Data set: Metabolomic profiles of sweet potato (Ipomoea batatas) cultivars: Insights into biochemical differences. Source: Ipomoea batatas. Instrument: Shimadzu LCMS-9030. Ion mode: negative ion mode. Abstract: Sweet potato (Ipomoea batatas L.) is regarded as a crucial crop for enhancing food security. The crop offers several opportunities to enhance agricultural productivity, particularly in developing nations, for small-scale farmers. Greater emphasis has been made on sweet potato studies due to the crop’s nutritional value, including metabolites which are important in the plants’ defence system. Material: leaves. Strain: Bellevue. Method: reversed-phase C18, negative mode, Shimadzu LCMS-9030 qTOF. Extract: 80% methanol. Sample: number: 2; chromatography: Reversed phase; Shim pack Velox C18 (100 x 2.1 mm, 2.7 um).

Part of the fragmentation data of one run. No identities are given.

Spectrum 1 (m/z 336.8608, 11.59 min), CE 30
102.9488, 100.00

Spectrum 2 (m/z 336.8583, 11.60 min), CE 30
102.9485, 100.00

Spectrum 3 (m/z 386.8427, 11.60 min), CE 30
206.8506, 100.00

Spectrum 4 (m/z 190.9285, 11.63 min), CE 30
102.9469, 100.00
100.9334, 76.32

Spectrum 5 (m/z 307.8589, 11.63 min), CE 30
243.8799, 100.00

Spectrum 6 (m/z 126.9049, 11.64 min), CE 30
126.9052, 100.00

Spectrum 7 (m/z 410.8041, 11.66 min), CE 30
239.5912, 100.00

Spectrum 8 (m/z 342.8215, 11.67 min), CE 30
208.8411, 35.45
152.8946, 100.00

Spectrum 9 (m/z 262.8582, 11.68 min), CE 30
223.9248, 100.00

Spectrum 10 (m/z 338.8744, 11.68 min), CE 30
146.9396, 65.72
128.8734, 56.35
102.9474, 100.00

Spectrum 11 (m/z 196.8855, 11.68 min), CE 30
152.8950, 100.00

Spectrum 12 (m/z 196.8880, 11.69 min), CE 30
152.8948, 100.00

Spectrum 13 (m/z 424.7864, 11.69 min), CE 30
306.7559, 28.91
268.8524, 100.00

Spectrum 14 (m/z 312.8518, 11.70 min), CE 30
197.9546, 37.28
136.9094, 100.00

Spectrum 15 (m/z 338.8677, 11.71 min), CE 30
130.8881, 92.43
102.9489, 100.00

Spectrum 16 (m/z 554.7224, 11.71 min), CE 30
318.8004, 100.00

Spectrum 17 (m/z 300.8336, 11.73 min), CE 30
166.8465, 100.00

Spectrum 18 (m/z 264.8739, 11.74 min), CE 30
152.8954, 100.00

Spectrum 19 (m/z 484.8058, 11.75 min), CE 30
146.9389, 100.00

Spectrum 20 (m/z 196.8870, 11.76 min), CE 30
152.8955, 100.00

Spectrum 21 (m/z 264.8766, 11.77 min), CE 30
152.8936, 100.00

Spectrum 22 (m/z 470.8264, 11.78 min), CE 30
176.5886, 43.82
146.9380, 100.00

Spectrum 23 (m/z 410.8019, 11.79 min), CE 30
208.8406, 81.10
152.8954, 100.00

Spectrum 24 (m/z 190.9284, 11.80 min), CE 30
103.5121, 38.33
102.9488, 100.00

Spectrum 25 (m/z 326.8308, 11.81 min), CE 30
136.9100, 100.00

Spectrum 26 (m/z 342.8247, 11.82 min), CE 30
208.8366, 36.33
152.8951, 100.00

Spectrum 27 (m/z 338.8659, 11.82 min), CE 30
102.9487, 100.00

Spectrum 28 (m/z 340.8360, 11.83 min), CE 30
115.0435, 100.00

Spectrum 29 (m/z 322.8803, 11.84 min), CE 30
102.9485, 100.00

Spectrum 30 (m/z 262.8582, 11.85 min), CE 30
142.8803, 100.00

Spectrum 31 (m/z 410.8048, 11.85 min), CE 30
252.8140, 100.00

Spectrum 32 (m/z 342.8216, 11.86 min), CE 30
152.8957, 100.00

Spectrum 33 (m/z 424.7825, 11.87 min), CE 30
268.8522, 100.00

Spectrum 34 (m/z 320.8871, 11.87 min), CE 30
260.6544, 100.00

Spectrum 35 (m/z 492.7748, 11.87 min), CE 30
402.7028, 100.00

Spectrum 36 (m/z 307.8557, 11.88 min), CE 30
173.8704, 100.00
129.8790, 59.91
101.9532, 54.30

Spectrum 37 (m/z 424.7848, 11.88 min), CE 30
268.8486, 100.00
222.8448, 69.48
149.9404, 42.38

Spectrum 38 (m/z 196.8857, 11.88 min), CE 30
152.8955, 100.00

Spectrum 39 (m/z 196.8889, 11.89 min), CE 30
152.8960, 100.00

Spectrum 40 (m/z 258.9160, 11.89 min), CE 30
102.9475, 100.00

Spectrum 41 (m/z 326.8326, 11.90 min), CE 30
146.9384, 31.35
136.9098, 100.00

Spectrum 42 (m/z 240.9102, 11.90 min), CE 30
132.9050, 100.00

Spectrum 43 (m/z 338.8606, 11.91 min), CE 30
102.9481, 100.00

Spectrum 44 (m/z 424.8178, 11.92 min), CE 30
206.8484, 100.00

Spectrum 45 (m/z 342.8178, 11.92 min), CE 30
152.8947, 100.00

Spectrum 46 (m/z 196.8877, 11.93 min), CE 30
152.8962, 100.00

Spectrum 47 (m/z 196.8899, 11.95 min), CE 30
152.8940, 100.00

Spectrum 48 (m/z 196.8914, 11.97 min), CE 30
152.8973, 100.00

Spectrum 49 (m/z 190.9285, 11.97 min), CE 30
102.9477, 100.00
100.9340, 32.15

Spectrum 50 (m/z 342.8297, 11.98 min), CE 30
208.8401, 28.03
152.8962, 100.00
152.8033, 26.68

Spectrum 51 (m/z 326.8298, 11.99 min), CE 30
136.9094, 43.09
102.9489, 100.00

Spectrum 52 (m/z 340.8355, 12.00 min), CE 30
151.1729, 100.00

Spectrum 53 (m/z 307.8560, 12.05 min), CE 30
173.8698, 53.86
129.8807, 100.00
101.9386, 56.10

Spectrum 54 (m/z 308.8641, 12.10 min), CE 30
130.8899, 100.00

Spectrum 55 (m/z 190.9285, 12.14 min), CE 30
102.9485, 100.00

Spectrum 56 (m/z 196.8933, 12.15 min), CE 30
115.9444, 100.00

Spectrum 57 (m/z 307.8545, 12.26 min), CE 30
191.2810, 63.48
129.8800, 100.00

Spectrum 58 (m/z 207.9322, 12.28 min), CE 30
102.6473, 100.00

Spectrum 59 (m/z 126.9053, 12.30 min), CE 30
126.9060, 100.00

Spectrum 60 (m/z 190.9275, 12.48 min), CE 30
155.8896, 100.00

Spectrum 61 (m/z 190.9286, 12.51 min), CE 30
102.9481, 100.00

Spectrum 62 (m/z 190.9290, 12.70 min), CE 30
176.8891, 100.00
